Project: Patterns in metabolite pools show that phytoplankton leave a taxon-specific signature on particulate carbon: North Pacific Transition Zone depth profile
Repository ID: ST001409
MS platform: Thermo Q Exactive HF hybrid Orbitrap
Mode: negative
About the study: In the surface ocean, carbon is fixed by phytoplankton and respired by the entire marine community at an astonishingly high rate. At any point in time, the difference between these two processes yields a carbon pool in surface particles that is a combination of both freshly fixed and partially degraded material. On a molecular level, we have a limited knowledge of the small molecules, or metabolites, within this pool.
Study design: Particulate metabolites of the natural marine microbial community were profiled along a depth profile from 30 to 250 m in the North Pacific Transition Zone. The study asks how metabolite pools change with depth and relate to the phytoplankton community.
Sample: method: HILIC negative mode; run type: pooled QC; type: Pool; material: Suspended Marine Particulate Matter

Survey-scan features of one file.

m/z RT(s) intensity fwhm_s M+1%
128.891 660 2.0e7 44 12
134.883 660 1.6e6 35 6
132.867 660 1.4e6 3 -
62.996 660 6.4e5 3 -
110.925 660 4.9e6 6 13
124.006 660 3.9e6 7 2
114.919 660 8.6e5 5 -
132.867 661 2.5e6 9 -
134.864 661 1.7e6 10 -
96.969 662 5.4e7 28 1
92.959 662 2.4e6 28 15
61.987 662 1.8e6 110 -
78.918 662 1.1e6 10 -
150.950 662 5.6e5 25 -
169.833 662 4.9e5 5 -
61.001 664 5.7e5 8 -
114.935 664 4.7e5 17 -
90.970 666 8.4e5 7 -
60.983 666 6.0e5 8 -
123.901 668 1.5e6 64 -
80.916 668 1.2e6 107 -
132.983 669 1.4e6 35 -
60.967 671 9.7e5 6 -
60.869 675 6.0e5 6 -
106.040 679 3.4e6 4 -
107.035 679 1.2e6 4 -
109.040 679 7.3e5 4 -
132.056 679 6.4e5 4 -
145.051 679 4.7e5 5 -
248.974 682 2.1e7 167 2
132.867 682 4.4e6 4 -
134.864 682 3.3e6 4 -
136.862 682 1.3e6 4 -
128.891 682 8.6e5 4 -
70.945 682 6.7e5 5 -
72.942 682 6.2e5 5 -
60.983 683 6.0e5 5 -
61.017 684 5.4e5 24 -
166.054 686 1.6e6 202 -
60.983 687 8.9e5 15 -
61.001 689 7.2e5 11 -
61.017 689 6.7e5 6 -
60.870 691 5.8e5 6 -
60.983 692 8.4e5 6 -
353.150 697 1.5e6 10 -
106.040 699 2.0e6 6 6
60.983 699 8.7e5 5 -
132.983 702 1.3e6 9 -
61.115 703 7.4e5 15 -
60.870 703 7.0e5 9 -
106.040 703 3.1e6 6 -
107.035 703 1.1e6 9 -
132.056 703 7.1e5 5 -
94.980 709 2.1e6 86 -
60.869 709 6.3e5 5 -
109.040 711 6.7e5 5 -
83.024 711 6.4e5 9 -
60.967 712 6.8e5 5 -
60.870 720 6.6e5 6 -
60.967 722 1.1e6 5 -
60.983 723 8.7e5 11 -
132.983 726 1.6e6 34 -
351.042 726 5.2e5 16 -
106.040 728 1.6e6 5 -
107.035 728 5.0e5 5 -
60.983 729 9.9e5 6 -
116.934 731 4.6e5 25 -
146.045 734 1.3e6 8 -
61.017 735 1.3e6 6 -
125.899 736 7.8e5 204 -
317.055 737 5.5e5 10 -
61.018 737 4.9e5 13 -
60.983 739 9.9e5 14 -
61.115 739 8.0e5 22 -
60.870 739 7.6e5 22 -
132.983 741 1.6e6 5 -
107.035 742 7.9e5 6 -
60.967 745 1.5e6 5 -
60.967 747 4.6e5 5 -
353.150 748 1.3e6 10 -
106.040 753 1.6e6 5 -
109.040 754 6.6e5 5 -
107.035 754 6.5e5 4 -
94.980 758 1.4e6 11 -
60.983 759 1.0e6 13 -
60.870 759 7.2e5 7 -
106.040 763 1.6e6 6 -
94.980 765 1.2e6 6 -
123.901 767 1.6e6 90 -
61.017 769 1.3e6 12 -
106.040 771 2.9e6 4 -
109.040 771 8.8e5 4 -
107.035 771 8.0e5 5 -
83.024 771 7.0e5 4 -
116.928 771 4.7e5 7 -
132.983 775 1.9e6 43 -
60.967 775 1.3e6 5 -
90.970 775 1.1e6 109 -
106.040 779 2.2e6 6 -
94.980 779 1.3e6 29 -
107.035 779 6.1e5 5 -
132.056 779 5.0e5 7 -
83.024 780 5.5e5 8 -
121.043 781 1.7e6 5 -
96.959 782 2.5e6 4 -
61.017 782 6.1e5 12 -
60.870 783 7.1e5 7 -
121.044 784 2.8e6 6 6
98.966 784 2.7e6 23 -
60.967 785 1.4e6 12 -
60.983 785 1.0e6 19 -
117.018 785 4.8e5 9 -
60.870 788 6.8e5 5 -
106.040 790 2.7e6 15 -
83.024 790 9.7e5 5 -
91.029 790 4.6e5 14 -
109.040 794 6.2e5 15 -
132.983 797 2.1e6 38 -
107.035 797 9.8e5 9 -
132.056 797 4.5e5 15 -
90.970 804 1.4e6 99 -
61.017 804 1.4e6 4 -
60.983 806 9.4e5 15 -
116.934 806 4.7e5 44 -
107.035 807 6.6e5 6 -
94.980 809 1.4e6 35 -
61.017 809 1.3e6 5 -
60.983 809 9.1e5 4 -
106.040 816 1.9e6 5 -
60.983 816 1.0e6 10 -
107.035 816 6.4e5 5 -
61.017 817 9.8e5 15 -
60.968 817 4.7e5 5 -
60.967 822 1.7e6 10 -
60.870 826 6.3e5 13 -
114.935 828 9.6e5 182 -
76.990 829 1.2e6 214 -
60.983 829 1.0e6 9 -
133.013 833 5.8e5 10 -
346.872 834 3.3e6 4 -
132.983 834 2.9e6 10 -
348.870 834 2.7e6 4 -
132.867 834 1.1e6 4 -
133.984 834 8.3e5 133 -
190.975 834 6.7e5 161 -
134.864 834 6.2e5 5 -
132.056 839 4.6e5 5 -
106.040 840 2.5e6 5 -
107.035 841 6.6e5 9 -
83.024 841 4.8e5 12 -
60.869 844 6.9e5 6 -
60.967 847 1.4e6 5 -
61.017 847 1.1e6 9 -
60.983 848 1.1e6 12 -
60.967 852 1.2e6 5 -
60.869 853 5.9e5 4 -
60.983 854 1.0e6 6 -
96.959 855 7.0e6 3 -
134.981 857 7.6e5 179 17
60.983 859 1.2e6 9 -
133.984 863 5.6e5 15 -
107.035 863 4.7e5 9 -
61.017 864 1.4e6 12 -
132.983 865 2.0e6 38 -
60.967 865 1.8e6 5 -
60.983 866 7.4e5 9 -
61.017 866 7.0e5 21 -
106.040 867 4.8e6 5 4
83.024 867 1.8e6 4 -
109.040 867 1.6e6 5 -
107.035 867 1.5e6 4 -
132.056 867 8.8e5 5 -
91.029 867 8.4e5 4 -
60.869 867 8.0e5 4 -
145.051 867 5.9e5 6 -
92.024 867 5.7e5 4 -
68.013 867 5.6e5 12 -
136.051 867 5.4e5 5 -
74.993 869 7.4e6 214 -
75.993 870 1.1e6 184 -
102.988 870 6.7e5 169 -
60.983 871 1.3e6 25 -
60.869 873 7.0e5 5 -
98.966 874 9.2e5 5 -
171.991 874 8.6e5 4 -
123.901 875 1.4e6 107 -
60.992 876 7.4e8 656 -
62.996 876 7.8e6 657 -
96.713 877 6.1e5 5 -
412.832 878 2.9e6 27 -
414.829 878 1.0e6 25 -
227.507 878 5.4e5 15 -
97.009 879 9.9e5 8 -
140.977 879 9.0e5 5 -
294.891 879 6.1e5 16 -
97.958 880 1.1e7 11 -
510.800 880 8.1e5 16 -
625.794 880 7.6e5 14 -
84.008 880 6.7e5 18 -
107.944 880 4.6e5 14 -
